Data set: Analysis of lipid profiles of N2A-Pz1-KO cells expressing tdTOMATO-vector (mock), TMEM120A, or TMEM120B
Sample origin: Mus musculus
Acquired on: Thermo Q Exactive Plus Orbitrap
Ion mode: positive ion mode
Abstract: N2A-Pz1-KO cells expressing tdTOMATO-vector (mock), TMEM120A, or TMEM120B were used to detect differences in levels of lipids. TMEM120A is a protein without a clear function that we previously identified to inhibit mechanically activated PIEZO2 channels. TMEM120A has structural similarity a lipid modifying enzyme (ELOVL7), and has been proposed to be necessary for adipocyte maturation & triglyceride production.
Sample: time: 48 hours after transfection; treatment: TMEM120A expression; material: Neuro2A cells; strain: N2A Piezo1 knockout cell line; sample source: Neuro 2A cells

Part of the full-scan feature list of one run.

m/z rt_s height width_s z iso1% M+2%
866.8526 1096 7.3e6 12 1 63 20
892.8681 1099 7.9e6 13 1 64 23
897.8230 1100 1.3e6 15 1 64 -
918.8835 1101 3.4e6 14 - - -
920.8934 1102 9.0e5 15 - - -
919.8868 1103 2.2e6 14 - - -
936.8943 1110 1.8e6 12 1 68 23
962.9099 1113 2.6e6 13 1 67 25
989.9287 1114 1.0e6 15 - - -
988.9254 1116 1.4e6 15 - - -
894.8841 1127 3.2e6 12 1 65 21
922.9068 1130 9.6e5 13 - - -
920.8997 1132 4.0e6 13 1 67 -
946.9151 1134 1.7e6 15 1 69 28
964.9258 1143 1.0e6 12 1 70 24
990.9414 1147 1.4e6 13 1 72 28
369.3511 1153 1.2e6 14 1 29 4
922.9153 1165 1.6e6 12 1 65 24
948.9308 1166 2.0e6 14 1 66 25
369.3512 1197 9.0e5 14 1 29 4
